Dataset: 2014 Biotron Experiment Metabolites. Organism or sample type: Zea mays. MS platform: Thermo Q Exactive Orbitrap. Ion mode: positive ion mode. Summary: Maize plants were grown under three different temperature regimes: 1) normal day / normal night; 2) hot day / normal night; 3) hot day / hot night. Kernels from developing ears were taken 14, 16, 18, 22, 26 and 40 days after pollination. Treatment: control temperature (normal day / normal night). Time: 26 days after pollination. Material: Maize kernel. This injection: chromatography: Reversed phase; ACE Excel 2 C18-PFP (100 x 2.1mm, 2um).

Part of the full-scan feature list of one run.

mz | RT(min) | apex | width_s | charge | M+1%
158.964 | 14.11 | 8.8e4 | 4 | - | -
110.522 | 14.12 | 4.4e5 | 12 | - | -
83.081 | 14.14 | 1.4e5 | 3 | - | -
81.521 | 14.15 | 4.3e5 | 2 | - | -
415.270 | 14.15 | 1.1e5 | 4 | 1 | 27
445.335 | 14.15 | 9.0e4 | 79 | - | -
90.507 | 14.16 | 1.1e5 | 3 | - | -
269.211 | 14.17 | 2.1e5 | 5 | 1 | 14
89.507 | 14.22 | 4.7e5 | 8 | - | -
81.521 | 14.24 | 3.5e5 | 1 | - | -
83.081 | 14.25 | 1.4e5 | 3 | - | -
89.507 | 14.26 | 4.6e5 | 2 | - | -
295.227 | 14.27 | 3.6e5 | 29 | 1 | 21
83.081 | 14.27 | 1.5e5 | 1 | - | -
249.185 | 14.27 | 1.2e5 | 5 | - | -
363.220 | 14.27 | 1.1e5 | 5 | 1 | 22
81.521 | 14.28 | 3.6e5 | 5 | - | -
110.522 | 14.28 | 5.2e5 | 12 | - | -
83.081 | 14.28 | 1.4e5 | 3 | - | -
89.507 | 14.30 | 4.5e5 | 2 | - | -
132.035 | 14.30 | 1.1e5 | 22 | - | -
255.232 | 14.31 | 9.8e4 | 5 | 1 | 20
221.117 | 14.33 | 7.0e5 | 4 | 1 | 15
277.180 | 14.33 | 3.5e5 | 4 | 1 | 18
590.426 | 14.33 | 1.1e5 | 11 | 1 | 43
203.107 | 14.33 | 1.1e5 | 4 | - | -
235.169 | 14.34 | 1.1e6 | 5 | 1 | 13
89.507 | 14.34 | 4.4e5 | 2 | - | -
294.207 | 14.34 | 2.4e5 | 5 | 1 | 21
83.081 | 14.34 | 1.5e5 | 4 | - | -
110.522 | 14.38 | 5.4e5 | 4 | - | -
81.521 | 14.39 | 3.1e5 | 1 | - | -
89.507 | 14.40 | 4.9e5 | 2 | - | -
312.254 | 14.40 | 1.2e5 | 5 | 1 | 24
298.274 | 14.41 | 1.8e5 | 5 | - | -
546.400 | 14.41 | 1.3e5 | 10 | 1 | 43
233.190 | 14.41 | 1.8e5 | 5 | 1 | 20
320.256 | 14.41 | 1.7e5 | 5 | 1 | 20
280.264 | 14.41 | 1.1e5 | 5 | 1 | 28
251.201 | 14.41 | 9.5e4 | 5 | - | -
195.102 | 14.43 | 1.8e5 | 6 | 1 | 15
218.154 | 14.43 | 1.7e5 | 5 | - | -
90.507 | 14.43 | 1.0e5 | 3 | - | -
219.175 | 14.43 | 1.1e6 | 4 | 1 | 16
89.507 | 14.45 | 5.2e5 | 2 | - | -
83.081 | 14.45 | 1.6e5 | 3 | - | -
294.243 | 14.45 | 1.3e5 | 25 | - | -
507.330 | 14.45 | 1.0e5 | 11 | 1 | 29
83.041 | 14.45 | 1.5e5 | 4 | - | -
83.081 | 14.47 | 1.6e5 | 2 | - | -
502.375 | 14.47 | 1.2e5 | 10 | - | -
83.053 | 14.48 | 2.3e5 | 3 | - | -
89.507 | 14.48 | 5.2e5 | 3 | - | -
90.507 | 14.48 | 1.2e5 | 2 | - | -
84.045 | 14.49 | 1.8e5 | 95 | - | -
177.164 | 14.50 | 1.2e6 | 5 | 1 | 16
81.521 | 14.51 | 2.9e5 | 9 | - | -
269.211 | 14.52 | 2.4e5 | 5 | - | -
251.164 | 14.52 | 1.1e5 | 4 | - | -
110.522 | 14.52 | 5.8e5 | 8 | - | -
225.222 | 14.54 | 2.1e5 | 6 | - | -
458.347 | 14.54 | 1.1e5 | 11 | - | -
130.522 | 14.54 | 9.4e4 | 67 | - | -
83.041 | 14.58 | 1.7e5 | 1 | - | -
419.276 | 14.59 | 1.1e5 | 11 | 1 | 30
463.303 | 14.59 | 1.3e5 | 10 | - | -
81.521 | 14.60 | 2.2e5 | 2 | - | -
90.507 | 14.60 | 1.2e5 | 5 | - | -
110.522 | 14.62 | 5.9e5 | 6 | - | -
83.052 | 14.62 | 1.2e5 | 2 | - | -
277.216 | 14.62 | 8.3e4 | 8 | 1 | 29
83.041 | 14.63 | 1.5e5 | 4 | - | -
83.081 | 14.64 | 1.7e5 | 5 | - | -
271.227 | 14.64 | 1.4e5 | 5 | 1 | 26
132.035 | 14.64 | 1.2e5 | 14 | - | -
89.507 | 14.65 | 5.3e5 | 10 | - | -
253.216 | 14.65 | 1.1e5 | 6 | 1 | 17
277.180 | 14.66 | 3.0e5 | 5 | 1 | 19
353.268 | 14.66 | 2.5e5 | 5 | 1 | 25
262.144 | 14.67 | 1.3e5 | 5 | 1 | 18
207.081 | 14.67 | 3.9e5 | 5 | 1 | 16
414.321 | 14.67 | 1.0e5 | 10 | 1 | 29
81.521 | 14.68 | 1.9e5 | 6 | - | -
310.238 | 14.69 | 2.2e5 | 5 | 1 | 21
221.154 | 14.70 | 8.3e4 | 6 | - | -
132.532 | 14.70 | 4.0e5 | 200 | - | -
163.076 | 14.71 | 1.1e5 | 8 | - | -
346.271 | 14.72 | 1.1e5 | 5 | 1 | 24
324.289 | 14.72 | 2.2e5 | 5 | - | -
365.136 | 14.72 | 1.7e5 | 8 | 1 | 24
297.242 | 14.73 | 1.4e6 | 5 | 1 | 19
279.232 | 14.73 | 2.7e5 | 6 | 1 | 19
90.507 | 14.73 | 1.2e5 | 2 | - | -
319.224 | 14.73 | 8.8e4 | 4 | - | -
110.522 | 14.73 | 6.2e5 | 7 | - | -
89.507 | 14.74 | 5.3e5 | 2 | - | -
83.041 | 14.75 | 1.6e5 | 1 | - | -
83.053 | 14.76 | 1.8e5 | 5 | - | -
447.314 | 14.76 | 1.4e5 | 15 | - | -
83.081 | 14.77 | 1.7e5 | 6 | - | -
